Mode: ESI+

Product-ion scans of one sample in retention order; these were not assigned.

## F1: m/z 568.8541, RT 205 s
184.0736=10000 89.0586=2534 133.0838=2452 177.1126=2164 221.1406=1431 567.3011=1360 567.3519=734 243.1484=645
568.8499=568 144.0767=562 210.1172=555 102.0682=543 560.3340=543 125.0015=511

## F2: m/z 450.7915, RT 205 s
89.0583=10000 133.0839=5464 449.2473=5078 177.1111=3232 221.1382=2654 243.1526=2393 102.0648=2142 199.1254=1711
250.1610=1440 162.1072=1383 433.2499=1372 155.0963=1361 103.0742=998 173.0982=975

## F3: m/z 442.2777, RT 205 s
89.0576=10000 133.0850=7798 177.1132=5298 221.1378=2991 199.1246=2351 155.0971=2043 80.0524=1689 124.0801=1346
146.0940=1165 102.0656=1153 87.0419=1141 151.0745=1039 168.1066=845 134.0888=788

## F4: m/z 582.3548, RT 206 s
133.0848=10000 177.1123=8105 89.0578=6284 221.1378=4893 199.1269=4355 155.0993=3093 243.1521=1829 265.1648=1677
87.0417=1473 124.0807=1182 178.1147=1002 175.0968=827 579.3502=751 580.8470=710

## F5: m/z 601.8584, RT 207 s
601.8605=10000 133.0853=8003 593.3499=5488 177.1122=4968 89.0576=4875 593.8485=4185 590.8594=3220 221.1384=3025
599.8833=2673 591.3686=2164 232.1282=1694 254.1460=1552 599.3683=1538 265.1635=1434

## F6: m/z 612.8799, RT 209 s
283.1695=10000 89.0577=8086 133.0848=7876 307.1696=6670 177.1121=6030 107.0473=3203 284.1678=3132 133.0484=3091
184.0731=2727 188.1047=2700 612.8867=2546 232.1263=2224 199.1284=1930 221.1393=1930

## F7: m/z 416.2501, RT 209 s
205.0850=10000 89.0585=9561 217.0873=7588 133.0869=6416 265.1050=4863 235.0973=4612 173.0590=3774 177.1112=3606
401.1549=3145 151.0834=2620 155.0980=2432 315.0890=2096 167.0708=1887 87.0416=1865

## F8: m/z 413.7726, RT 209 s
133.0860=10000 412.2153=9844 89.0576=8013 177.1113=4700 87.0411=3501 221.1412=3186 411.2232=2744 124.0781=2366
361.1814=2302 173.0938=2208 155.0988=2145 167.0630=2051 188.1073=2051 101.0571=2019

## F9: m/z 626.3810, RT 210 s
623.0293=10000 133.0852=5278 89.0586=3936 177.1129=3816 624.0358=2306 243.1526=2089 221.1380=2076 155.0990=2000
199.1248=1780 265.1649=1236 623.8682=920 622.0350=911 624.3711=796 168.1079=595

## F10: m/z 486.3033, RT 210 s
133.0850=10000 89.0583=6680 177.1129=5078 155.0995=2844 199.1246=2227 102.0654=1346 124.0812=1287 221.1396=1016
483.2610=1016 166.0891=923 484.2939=906 250.1577=796 484.2608=754 80.0530=695

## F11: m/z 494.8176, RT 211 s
493.2634=10000 89.0577=9141 133.0873=7891 295.1346=4731 221.1365=4043 177.1086=3872 166.0907=3354 144.0747=2043
492.2611=1979 87.0423=1871 265.1663=1849 210.1173=1742 184.0731=1592 199.1228=1592

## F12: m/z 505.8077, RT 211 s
133.0855=10000 89.0568=9707 177.1115=8130 497.2982=5029 199.1265=4941 166.0898=3889 147.1058=3743 144.0786=3157
261.1314=2925 155.0980=2544 221.1408=2222 503.2552=2106 87.0426=1989 254.1407=1871

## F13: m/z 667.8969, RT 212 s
667.9014=10000 665.9194=6465 133.0850=6396 665.4262=5703 89.0574=4414 144.0771=3669 656.9031=3438 177.1125=3372
659.8830=2893 657.4067=2695 659.3883=2067 660.3953=2032 657.9053=1306 232.1330=1190

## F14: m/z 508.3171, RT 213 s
133.0866=10000 89.0584=7783 177.1119=4954 199.1247=3442 337.1456=3091 309.1474=2673 221.1380=2502 124.0812=1577
134.0898=1409 155.0989=1317 147.1032=1160 146.0914=1121 505.2868=1043 80.0528=1004

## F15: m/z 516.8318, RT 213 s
89.0585=10000 515.2781=6753 133.0853=5547 221.1351=2932 177.1130=2742 166.0915=2695 188.1039=2646 199.1290=1569
243.1534=1537 87.0422=1284 144.0778=1204 206.1395=1078 210.1118=1046 508.3190=1014

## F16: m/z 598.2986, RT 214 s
184.0727=10000 598.2975=5547 595.3627=2368 596.3401=655 133.0872=547 124.9983=340 89.0583=338 185.0760=297
86.0931=186 107.0495=163 155.1062=145 186.0738=145 595.2361=145 144.0814=143

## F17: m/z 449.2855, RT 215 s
133.0850=10000 89.0589=8445 177.1118=7009 155.0990=4717 124.0794=3711 102.0665=3449 87.0431=3428 447.2321=3101
221.1358=2773 80.0528=2511 199.1283=2379 228.1428=1659 395.2342=1266 147.1007=1222

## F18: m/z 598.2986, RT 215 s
598.2982=10000 184.0739=9351 595.3621=3496 596.3736=1445 89.0582=475 86.0938=422 185.0747=412 124.9993=390
177.1113=327 133.0831=306 595.2321=285 240.1040=239 409.1882=218 299.1095=208

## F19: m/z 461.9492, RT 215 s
133.0852=10000 89.0583=8877 177.1114=6245 155.0993=4116 124.0800=3555 102.0672=2920 146.0933=2517 199.1279=2072
80.0520=2000 87.0426=1971 349.1797=1857 307.1689=1813 283.1691=1554 151.0847=1482

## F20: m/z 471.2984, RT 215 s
89.0579=10000 133.0852=8965 177.1119=5020 468.2587=2477 124.0809=2423 102.0666=1915 155.0981=1779 166.0904=1552
80.0535=1379 87.0432=1361 469.2627=1343 144.0752=1171 232.1357=971 468.7550=962

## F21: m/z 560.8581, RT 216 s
559.3004=10000 133.0854=4800 89.0570=4609 177.1122=2991 265.1598=1617 155.0984=1392 101.0575=1148 103.0740=1130
254.1438=1113 173.0983=1096 558.2772=991 115.0372=956 166.0891=956 239.1406=905

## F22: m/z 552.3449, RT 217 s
133.0844=10000 177.1097=9189 89.0576=6269 221.1409=4747 155.0976=3681 199.1289=3021 549.2701=2742 549.3076=2361
265.1472=2335 295.0826=2208 221.1161=2031 115.0765=1954 87.0430=1828 550.2753=1828

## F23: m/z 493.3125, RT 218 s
133.0851=10000 89.0581=9312 177.1112=9004 102.0674=2986 155.0995=2798 124.0804=2183 221.1387=2007 199.1250=1825
146.0930=1780 80.0517=1643 491.2618=1598 490.2706=1569 147.1019=972 87.0417=933

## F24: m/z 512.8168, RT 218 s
133.0835=10000 89.0580=8115 177.1107=5161 166.0908=4961 511.2802=3948 215.1274=3789 144.0777=3452 210.1131=2837
217.1219=2322 188.1028=2242 239.1387=1746 221.1395=1687 232.1309=1687 189.1048=1528

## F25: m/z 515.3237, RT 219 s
133.0848=10000 177.1124=8516 89.0581=8188 221.1398=3252 155.0982=3005 124.0791=2834 80.0528=2358 188.1033=2323
166.0898=2294 199.1248=2095 102.0666=2089 513.2860=1960 144.0771=1910 210.1201=1570

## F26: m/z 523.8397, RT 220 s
133.0844=10000 89.0581=8970 521.3239=7095 522.2803=5352 522.3323=3938 221.1396=3748 87.0411=3020 144.0752=2639
210.1195=2410 177.1102=2198 166.0888=1989 155.0969=1931 199.1249=1854 232.1358=1797

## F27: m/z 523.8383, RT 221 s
133.0852=10000 89.0580=7168 177.1123=6113 521.3297=4915 522.2835=4573 155.0991=3149 124.0808=3003 221.1419=2279
102.0662=1924 521.2891=1831 210.1196=1740 195.1114=1608 146.0933=1476 80.0519=1278

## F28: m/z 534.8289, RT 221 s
133.0852=10000 89.0581=8130 177.1127=7598 533.3046=2700 188.1024=2455 155.0998=2013 534.8356=1805 117.0887=1714
195.1097=1637 87.0425=1481 146.0918=1428 221.1431=1403 199.1227=1377 232.1265=1364

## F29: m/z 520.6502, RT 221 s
133.0840=10000 89.0586=7769 177.1126=6553 124.0796=5752 221.1375=3472 199.1264=3240 155.0984=2476 87.0424=2208
146.0925=2063 293.1753=2026 102.0635=1274 131.0672=1262 168.1085=1190 80.0509=1129

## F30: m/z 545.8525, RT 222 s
89.0583=10000 133.0843=8525 544.2953=4731 542.6273=4233 177.1161=2949 195.1128=2664 221.1376=2433 543.3015=2356
542.9678=1954 188.1038=1840 166.0892=1820 199.1251=1781 87.0427=1763 261.1465=1609

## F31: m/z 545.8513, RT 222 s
89.0581=10000 133.0853=8628 177.1114=7598 544.2944=6509 166.0914=3828 243.1496=3726 188.1050=3667 144.0754=3462
155.0996=3020 102.0649=2445 232.1291=2166 210.1185=1989 199.1226=1974 542.6328=1693

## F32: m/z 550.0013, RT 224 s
133.0841=10000 177.1119=5098 89.0584=3672 155.0972=3289 199.1229=2153 547.2932=1914 102.0663=1627 146.0946=1519
221.1389=1376 166.0900=1064 124.0776=933 188.1107=837 134.1000=765 232.1303=718

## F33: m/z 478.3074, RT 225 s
251.1622=10000 133.0867=7007 177.1139=4131 89.0576=3953 102.0667=3135 476.2788=1917 124.0793=1797 327.2055=1737
87.0420=1716 475.2699=1616 147.0987=1437 214.1397=1417 103.0758=1317 475.7624=1298

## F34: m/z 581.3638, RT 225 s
184.0728=10000 133.0849=9937 177.1132=6069 89.0585=5586 579.3477=5171 210.1148=2566 221.1371=2512 232.1315=1953
124.0795=1719 144.0748=1641 166.0896=1484 578.3444=1367 254.1422=1328 235.1557=1263

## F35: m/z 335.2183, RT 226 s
335.2155=10000 277.1713=1232 137.0954=1005 333.1700=940 249.1146=924 333.2036=891 275.1599=859 317.1895=713
94.0607=567 135.1144=551 217.1578=551 164.0680=535 247.1240=518 175.0632=502

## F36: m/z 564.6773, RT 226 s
89.0581=10000 133.0850=8623 177.1111=4817 221.1433=3735 234.1524=2310 155.1008=1965 87.0431=1597 102.0608=1548
233.0776=1523 251.1634=1523 146.0954=1425 199.1288=1351 329.0998=1327 207.0820=1278

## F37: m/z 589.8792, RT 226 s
133.0841=10000 89.0589=9502 588.3240=6616 177.1118=5913 188.1056=5352 221.1400=3940 199.1286=3706 124.0814=2676
87.0422=2294 144.0755=1941 587.3224=1941 254.1421=1765 166.0906=1617 239.1478=1559

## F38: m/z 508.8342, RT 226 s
89.0580=10000 133.0869=7383 507.2847=6504 177.1139=3628 309.1494=3005 117.0879=1917 87.0410=1891 147.1046=1736
199.1205=1736 506.2746=1683 213.1331=1658 239.1385=1658 491.3001=1658 507.2080=1503

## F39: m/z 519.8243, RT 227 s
133.0846=10000 89.0591=8906 177.1113=8624 217.1242=5260 87.0422=5068 117.0895=4644 191.1293=4501 184.1175=3364
147.1022=3222 158.0946=3127 511.3065=3127 155.0959=3079 517.2970=3033 261.1460=2890

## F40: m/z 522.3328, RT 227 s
89.0581=10000 133.0867=8880 519.2988=6909 177.1133=5813 520.3295=3990 221.1385=3791 519.7974=2993 87.0417=2594
102.0649=2320 147.1022=2269 178.1178=1846 208.1399=1770 245.1339=1571 235.1533=1522

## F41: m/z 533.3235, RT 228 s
133.0851=10000 89.0578=9443 239.1381=4688 177.1138=3835 250.1569=3442 530.2816=3081 235.1543=2656 191.1260=2622
217.1232=2491 87.0424=2361 518.2748=1869 429.2733=1705 95.0461=1573 221.1351=1573

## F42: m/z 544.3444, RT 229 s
133.0849=10000 177.1129=7165 89.0567=6420 541.3014=4394 265.1638=3614 101.0592=3551 117.0903=3551 206.1376=3334
103.0742=2959 232.1329=2835 155.1027=2805 146.0945=2461 184.1209=2431 87.0427=2399

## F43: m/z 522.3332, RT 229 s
133.0845=10000 177.1100=5322 89.0578=4197 117.0887=3596 188.1037=2615 519.2993=2422 199.1261=2255 155.0980=2062
520.3277=1678 519.7929=1631 124.0841=1534 85.0624=1487 134.0891=1439 113.0612=1415

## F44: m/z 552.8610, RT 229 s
551.3131=10000 177.1087=4517 133.0850=4419 89.0580=3586 550.3057=2637 184.0717=2074 195.1104=1454 221.1363=1221
206.1400=1182 178.1163=1143 268.1586=1143 257.1700=1105 265.1588=1066 549.2984=1047

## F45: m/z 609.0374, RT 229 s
133.0843=10000 89.0575=8726 177.1105=6172 199.1271=5723 607.3586=4827 102.0692=3311 124.0795=3276 353.1010=3208
606.2938=3208 87.0427=2966 221.1361=2896 184.0766=2793 607.3171=2551 309.1923=2517

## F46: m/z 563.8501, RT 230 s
563.8489=10000 89.0563=7732 177.1133=6187 133.0860=4916 221.1366=4749 561.3210=4696 562.3315=4639 103.0723=3977
305.1788=3923 206.1390=3645 371.1473=3535 117.0876=3425 165.0515=3370 561.2643=3370

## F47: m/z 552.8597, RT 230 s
551.3182=10000 89.0568=5435 133.0844=4565 550.3232=3809 221.1366=2939 177.1123=2422 87.0418=1941 549.3282=1737
180.1048=1202 184.0702=1165 550.2685=1165 111.0749=1109 327.1995=1072 210.1156=998

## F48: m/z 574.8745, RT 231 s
573.3147=10000 133.0845=8867 221.1361=3787 228.1483=3591 177.1103=3367 89.0567=3203 239.1398=2427 125.0990=2330
151.0855=2297 155.1034=2168 309.1862=2136 87.0462=2007 90.0642=2007 349.1953=1650

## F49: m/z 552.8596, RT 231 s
551.3118=10000 133.0839=5439 89.0576=3757 177.1095=3345 550.3172=2299 191.1080=1608 549.3176=1495 550.2834=1421
209.1483=1309 75.0399=1271 535.3369=1271 184.0682=1177 351.1852=1084 534.3140=1084

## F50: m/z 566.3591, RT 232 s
133.0849=10000 89.0594=7691 177.1121=5269 564.3494=4961 563.3169=3058 563.3487=2365 221.1420=1731 563.2708=1442
147.1007=1327 87.0421=1307 155.1019=1134 190.0686=1115 137.0621=1096 143.0845=1058

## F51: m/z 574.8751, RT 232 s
573.3250=10000 133.0835=6714 89.0575=5396 177.1124=3489 143.1085=2405 572.0370=2405 191.1276=1907 228.1434=1877
155.0966=1700 235.1150=1642 319.1783=1583 539.2933=1525 519.3311=1466 237.1400=1437

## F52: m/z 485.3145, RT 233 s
325.1437=10000 326.1484=1370 133.0854=1278 177.1118=1208 89.0589=1044 102.0670=705 483.2598=632 146.0351=536
178.1100=389 178.0592=357 179.0691=357 450.2924=348 177.0526=334 184.1179=330

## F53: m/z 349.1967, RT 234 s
349.1993=10000 347.1790=1085 347.2199=666 170.0943=372 233.1133=341 183.0993=333 333.1960=333 122.0716=287
187.0994=287 271.2720=287 180.1080=279 215.0918=279 293.1866=271 148.1141=256

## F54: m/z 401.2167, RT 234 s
401.2195=10000 171.1018=1993 383.2139=1378 363.2425=1102 399.2334=1021 157.0885=956 127.0803=891 89.0546=875
133.0830=859 215.1271=843 365.1879=843 147.0373=794 209.0837=778 175.0932=762

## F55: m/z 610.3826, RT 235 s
177.1108=10000 89.0582=8871 133.0888=6457 221.1363=5816 608.3394=4485 199.1218=3993 607.3417=3993 265.1686=3944
608.3101=3549 125.0946=2660 608.3792=2563 121.1002=2513 381.1823=2513 243.1535=2365

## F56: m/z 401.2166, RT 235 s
401.2220=10000 89.0576=3032 227.1283=2488 399.2435=2133 111.0789=1611 293.2135=1588 365.2172=1493 175.1132=1327
195.1198=1256 133.9682=1208 383.2275=1185 245.1512=1161 365.2449=1161 167.0721=1138

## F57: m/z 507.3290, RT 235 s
505.2751=10000 89.0594=9854 133.0848=9609 504.2870=3617 124.0806=2837 155.0963=2693 177.1113=2693 103.0726=2552
505.2220=2411 323.1490=2127 102.0637=2056 146.0885=1949 87.0422=1914 173.0969=1914

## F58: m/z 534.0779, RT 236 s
133.0848=10000 177.1109=8648 102.0659=8225 89.0579=7885 124.0785=7247 531.2894=5298 221.1364=4830 155.0985=4154
532.2526=3221 199.1284=3051 255.1539=3010 146.0945=2925 87.0416=2881 477.2886=2711

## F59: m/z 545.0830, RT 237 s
133.0839=10000 89.0580=7559 177.1112=4546 146.0941=4148 124.0785=3730 155.0983=2878 221.1349=2632 102.0674=2556
199.1276=2046 188.1074=1895 144.0758=1724 243.1554=1497 186.1200=1383 543.2241=1364

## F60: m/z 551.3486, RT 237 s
133.0852=10000 177.1103=7164 549.2993=6181 89.0570=3971 184.0727=3594 155.0948=3191 134.0887=3117 147.0992=2538
548.3146=2312 103.0721=1985 199.1329=1759 188.1038=1533 168.1092=1457 251.0754=1457

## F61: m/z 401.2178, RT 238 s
401.2225=10000 365.2290=2123 133.0874=1721 157.0828=1721 133.1033=1533 145.1073=1486 189.1132=1298 207.1059=1250
213.1102=1250 381.2081=1250 171.1064=1203 111.0800=1179 211.0948=1179 123.0752=1108

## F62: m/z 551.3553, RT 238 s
133.0849=10000 549.3051=5155 177.1130=3534 89.0587=3272 124.0798=2301 155.0966=1961 548.3138=1620 265.1639=1574
178.1145=1296 221.1362=1296 435.2346=1296 534.3133=1220 217.1233=1204 213.1400=1188

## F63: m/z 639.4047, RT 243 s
133.0856=10000 637.3724=7672 177.1147=5382 89.0563=4295 636.3634=4263 265.1608=3146 117.0894=2735 184.0731=2175
243.1494=2059 199.1269=1793 201.1282=1617 249.1724=1617 309.1982=1558 155.0999=1529

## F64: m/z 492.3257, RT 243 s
133.0838=10000 489.2926=8140 125.0970=7173 489.2532=6343 146.0907=5653 490.2516=5380 163.1067=4897 325.1447=4690
99.0793=4620 137.0936=4343 246.1337=4277 301.1718=4277 456.2662=4207 155.1015=4070

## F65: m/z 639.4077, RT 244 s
133.0866=10000 89.0573=7598 637.3803=5908 177.1121=3906 636.8905=2588 124.0793=2354 636.3782=2070 155.0958=2024
219.1256=1812 80.0522=1788 147.1049=1718 199.1291=1553 337.1043=1412 265.1743=1365

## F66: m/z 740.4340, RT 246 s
184.0735=10000 740.4380=4976 433.2603=546 737.3638=455 354.2121=445 435.2581=445 393.1877=435 546.9395=414
411.2004=384 738.3942=384 704.4207=364 723.4251=364 737.4267=364 738.4487=364

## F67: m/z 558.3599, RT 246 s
89.0569=10000 133.0863=8264 177.1110=7582 188.1018=6026 144.0745=5219 555.2994=5158 191.1272=4720 75.0412=4534
317.1712=4161 556.3150=4161 169.1146=3913 323.2103=3913 487.3318=3852 166.0896=3540

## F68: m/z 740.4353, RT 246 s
184.0735=10000 740.4360=7529 722.4206=808 737.3944=724 177.1125=601 738.4050=554 185.0784=539 124.9995=470
133.0849=393 89.0552=385 269.1468=385 732.0412=385 221.1305=316 435.1962=316

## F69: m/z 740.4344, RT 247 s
184.0733=10000 740.4308=3972 738.4293=722 722.4185=714 185.0803=589 124.9980=573 737.3990=549 471.1897=542
704.4151=534 304.0881=408 324.1594=400 183.0676=385 622.3210=377 173.1068=361

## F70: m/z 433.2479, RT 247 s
245.1387=10000 227.1274=5244 415.2314=5093 433.2523=3628 171.1020=2419 125.0956=2257 397.2217=2047 246.1446=1197
97.0989=814 416.2384=787 189.1139=646 377.2274=646 228.1313=598 107.0837=562

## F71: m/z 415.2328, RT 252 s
415.2349=10000 171.1023=3621 125.0959=2231 97.0991=2146 227.1241=1674 189.1107=1202 397.2202=887 89.0574=773
143.1040=729 323.3132=644 413.2358=644 181.0531=601 121.1002=544 395.2427=529

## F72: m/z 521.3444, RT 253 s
519.3278=10000 89.0580=3790 133.0881=2683 518.2908=1954 518.7964=1459 143.1081=1271 147.0676=1224 487.3104=1224
505.2002=1224 342.1837=1153 461.2791=1130 144.0766=1106 249.1116=1059 366.1993=1059

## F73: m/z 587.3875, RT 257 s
133.0853=10000 177.1124=6824 585.3452=5184 584.8510=4233 115.0737=3545 231.1561=3334 576.8846=3227 261.1758=3174
529.3133=2909 585.6616=2909 89.0549=2805 521.3000=2805 539.2935=2805 205.0962=2698

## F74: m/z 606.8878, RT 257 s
605.3683=10000 89.0592=8071 606.8790=7588 195.1344=5381 604.4029=4827 133.0852=4690 184.0716=4414 115.0733=4138
207.1040=3931 191.1112=3723 143.1053=3655 277.2136=3586 184.1189=3447 373.2391=3379

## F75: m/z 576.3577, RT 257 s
89.0595=10000 155.1081=7617 133.0860=6881 245.1339=6881 519.2929=6793 177.1119=6609 541.3040=6149 573.3391=6149
574.3066=5690 102.0658=5230 184.1186=5138 573.2599=4866 437.2379=4774 307.1831=4682

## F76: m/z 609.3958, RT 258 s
89.0582=10000 607.3442=5778 133.0854=4863 607.3998=4503 87.0418=3944 606.3457=3626 607.2949=3068 165.0871=2511
221.1325=2470 413.1158=1793 115.0728=1674 181.1258=1674 166.0580=1633 263.0768=1633

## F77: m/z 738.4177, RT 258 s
184.0719=10000 738.4203=5894 735.4330=1085 415.2210=1013 237.1487=995 736.4165=958 124.9958=886 407.1545=832
646.4082=814 723.3317=796 347.1832=778 715.3967=759 147.0816=742 215.1040=742

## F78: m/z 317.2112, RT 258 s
317.2067=10000 253.1933=2064 271.2090=1704 123.1200=1231 149.0555=1231 149.0983=1174 197.1309=1174 281.1835=871
128.0534=833 261.1253=814 299.2033=776 139.1105=701 254.2004=682 315.1882=682

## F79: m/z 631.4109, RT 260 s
177.1131=10000 133.0839=8075 628.3666=7527 628.9023=7034 629.3791=5933 628.3045=4065 165.0828=3571 173.1125=3077
254.1470=2912 266.1506=2858 609.3610=2692 155.1055=2638 228.1480=2638 288.1386=2638

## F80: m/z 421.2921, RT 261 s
421.2937=10000 419.2762=3516 419.2480=1765 419.2070=569 403.2452=393 227.1240=305 267.1576=285 361.2357=248
403.2822=233 141.0918=212 252.0926=212 89.0577=207 375.1980=202 403.2086=202

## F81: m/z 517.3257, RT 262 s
515.2982=10000 175.1146=8139 221.1398=7795 133.0911=6512 515.2565=6512 315.1648=5700 177.1150=5467 101.0645=5348
109.0723=5233 149.0970=5233 464.2943=5233 405.2608=5119 129.0907=4885 181.0936=4885

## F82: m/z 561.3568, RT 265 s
559.2794=10000 559.3239=9023 89.0567=8575 558.3302=8041 117.0886=6611 558.6504=6430 133.0843=5896 125.0931=5538
298.1636=5271 559.3861=5090 419.2345=4914 465.2631=4824 237.0682=4554 299.1001=4554

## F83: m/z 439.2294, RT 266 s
439.2297=10000 437.2805=2891 436.2799=1833 312.1299=1401 245.1432=939 233.1396=924 191.0586=880 211.0978=864
437.2069=820 356.1830=745 179.1041=715 109.0753=701 184.0782=701 160.1267=656

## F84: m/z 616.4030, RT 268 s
540.0028=10000 331.9540=5933 558.0175=5635 393.9665=5410 267.9429=5371 477.9904=5337 475.9911=4963 269.9375=3992
247.9336=3843 613.3167=3621 133.0881=3545 117.0892=3433 413.9780=3433 274.9344=3284

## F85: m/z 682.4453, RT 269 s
679.3720=10000 679.4216=10000 87.0410=9307 117.0887=9307 680.4084=9167 679.9338=8195 189.0547=7916 89.0560=7642
221.1383=7502 679.8796=7223 459.2995=7084 133.0867=6944 356.0606=6944 680.2863=6944

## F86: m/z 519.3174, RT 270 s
517.3182=10000 517.2837=5000 89.0570=2892 177.1079=1852 373.2293=1801 469.2445=1675 197.1304=1599 115.0707=1396
501.3094=1396 97.0633=1370 133.0880=1319 443.2452=1269 227.1265=1243 125.0900=1192

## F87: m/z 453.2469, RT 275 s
453.2419=10000 451.2692=7803 227.1258=2510 451.3215=1821 135.1145=1787 277.1728=1512 283.1520=1443 435.2711=1409
107.0825=1375 187.1099=1237 450.9338=1168 145.0995=1100 173.1009=1100 189.1104=1100

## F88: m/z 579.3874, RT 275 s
577.3425=10000 89.0565=7275 133.0865=3736 463.2708=2841 239.1417=2606 195.1073=2529 377.2312=2490 143.1105=2451
576.3292=2373 139.0746=1945 187.1168=1790 503.2873=1790 541.3145=1790 101.0567=1751

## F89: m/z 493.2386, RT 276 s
493.2368=10000 491.2925=7944 89.0585=2030 419.2782=1881 477.3173=1683 455.2677=1337 127.0771=1262 490.2996=1213
107.0836=1089 245.1398=1089 249.1464=1089 389.2242=1089 197.0909=1064 136.1190=1039

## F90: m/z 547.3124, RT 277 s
545.3462=10000 89.0611=7401 529.2964=6874 133.0873=6606 545.2770=4582 545.3115=4493 213.1131=4450 175.1005=4141
359.2089=3964 373.2270=3921 387.1973=3921 387.2338=3523 355.2176=3303 125.0978=3217

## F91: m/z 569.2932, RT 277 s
569.2933=10000 567.3101=1917 89.0587=1628 566.4675=1235 133.0871=1132 177.1098=1028 567.3452=1016 409.2221=947
566.3151=947 395.2037=912 385.2091=889 566.3684=889 312.2058=704 227.1269=693
